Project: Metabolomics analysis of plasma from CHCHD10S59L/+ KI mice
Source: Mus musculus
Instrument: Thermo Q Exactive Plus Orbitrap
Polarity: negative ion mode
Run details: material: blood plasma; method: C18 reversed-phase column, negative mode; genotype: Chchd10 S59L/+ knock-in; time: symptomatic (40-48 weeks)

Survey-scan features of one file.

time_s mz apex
1 336.859 7.3e6
1 308.864 3.7e6
1 326.830 1.3e6
23 134.894 1.4e6
32 117.927 5.3e6
32 118.926 1.4e6
32 116.927 4.6e7
32 114.933 2.4e6
32 99.925 2.3e6
32 144.922 2.6e6
33 261.851 4.0e6
33 235.926 1.1e7
33 207.931 8.4e6
35 352.854 3.9e6
36 118.926 1.3e6
39 275.906 3.0e6
39 246.887 2.5e6
39 291.884 2.0e6
39 365.884 2.2e6
39 405.865 1.7e6
39 288.937 1.4e7
39 304.915 8.1e6
39 272.959 7.3e6
39 418.895 3.6e6
39 402.917 2.8e6
39 434.872 1.8e6
40 174.955 2.9e7
40 146.960 3.2e6
40 130.983 2.5e6
40 158.978 1.3e7
40 372.902 1.8e6
40 159.978 1.5e6
40 115.920 2.1e7
40 132.922 2.5e6
40 356.924 2.2e6
40 424.912 1.8e6
40 440.889 1.8e6
40 226.966 8.0e6
40 242.944 7.4e6
41 362.941 6.7e6
41 378.918 5.4e6
41 294.954 5.3e6
41 310.932 4.4e6
41 430.929 1.5e6
41 446.906 2.8e6
41 514.893 2.3e6
41 582.880 1.8e6
41 530.867 1.8e6
41 394.892 1.6e6
41 598.855 1.6e6
41 462.880 1.5e6
41 666.842 1.3e6
43 588.898 3.1e6
43 656.886 1.4e6
45 824.809 2.4e6
45 520.911 5.2e6
45 740.848 2.3e6
45 756.822 4.4e6
45 672.860 4.1e6
45 840.783 2.7e6
45 470.895 1.6e6
46 112.984 1.5e8
46 180.972 3.0e7
46 452.923 9.8e6
46 604.872 8.8e6
46 248.961 6.2e7
46 316.948 3.9e7
46 332.922 3.0e7
46 264.935 2.5e7
46 400.910 2.1e7
46 468.897 2.0e7
46 384.936 1.7e7
46 484.871 1.7e7
46 552.859 1.5e7
46 536.885 1.5e7
46 128.958 1.2e7
46 416.884 1.2e7
46 620.846 1.1e7
46 196.946 5.0e6
46 772.796 4.7e6
46 280.909 4.4e6
46 432.858 4.0e6
46 364.870 2.3e6
46 804.744 1.6e6
46 516.819 1.5e6
46 348.896 1.2e7
46 568.833 8.3e6
46 636.820 7.5e6
46 688.834 7.2e6
46 500.845 6.9e6
46 704.808 5.9e6
46 720.782 3.3e6
46 652.794 3.2e6
46 788.770 2.9e6
46 584.807 2.6e6
46 856.757 2.0e6
47 172.022 1.6e6
47 115.920 1.3e6
48 213.049 1.1e7
48 349.025 2.2e6
48 281.037 2.2e6
48 432.986 1.3e6
48 417.012 1.3e6
48 411.932 1.5e6
48 343.944 1.4e6
48 364.998 1.4e6
48 395.957 1.4e6
48 186.038 3.9e6
48 327.970 2.2e6
48 259.982 1.4e6
48 146.045 1.4e6
48 191.994 6.5e6
49 59.012 1.8e6
49 242.075 1.3e6
49 293.049 2.2e6
50 143.034 1.4e7
50 149.045 5.5e6
50 131.034 5.2e6
50 198.049 4.3e6
50 179.055 1.9e8
50 225.061 9.0e7
50 89.023 5.7e7
50 113.023 2.1e7
50 71.012 2.0e7
50 101.023 1.8e7
50 130.061 3.4e6
50 310.126 3.7e6
50 302.101 3.0e6
50 85.028 2.5e6
50 95.013 1.3e6
51 119.034 3.1e7
51 161.045 2.9e7
51 298.115 7.1e6
51 87.007 4.4e6
51 181.071 3.9e6
51 104.034 1.6e6
51 127.050 1.4e6
51 254.927 1.3e6
51 267.084 1.3e6
51 124.006 5.9e7
51 145.061 2.1e7
51 118.050 1.0e7
51 325.126 5.5e6
51 59.012 4.3e6
51 221.999 2.8e6
51 304.071 2.7e6
51 174.088 2.2e6
51 344.102 1.7e6
51 207.051 1.5e6
51 337.126 3.9e6
51 286.061 3.7e6
51 157.061 3.0e6
51 412.031 2.0e6
51 154.011 7.6e6
51 307.115 2.9e6
51 131.082 2.3e6
51 269.088 1.6e6
52 195.051 4.2e7
52 264.041 8.9e6
52 157.036 8.8e6
52 146.045 2.9e6
52 72.992 2.9e6
52 280.104 2.5e6
52 253.057 2.1e6
52 164.038 1.8e6
52 273.971 1.7e6
52 159.077 1.6e6
52 160.061 1.4e6
52 132.029 5.4e7
52 135.029 4.7e7
52 116.927 3.5e7
52 367.105 2.2e7
52 165.040 1.3e7
52 164.956 8.5e6
52 193.035 7.4e6
52 366.109 5.8e6
52 115.920 4.9e6
52 117.928 4.0e6
52 88.039 3.3e6
52 251.989 2.4e6
52 284.916 2.3e6
52 114.933 1.7e6
52 315.094 1.5e6
52 180.930 1.3e6
52 312.094 1.3e6
52 75.007 1.3e6
52 277.033 4.9e7
52 396.992 3.0e6
52 255.014 1.4e6
53 215.032 1.6e8
53 96.968 7.6e7
53 216.928 1.5e7
53 194.946 1.3e7
53 78.958 1.0e7
53 176.935 8.4e6
53 314.906 5.4e6
53 336.888 4.8e6
53 196.894 3.3e6
53 198.917 3.1e6
53 352.862 2.7e6
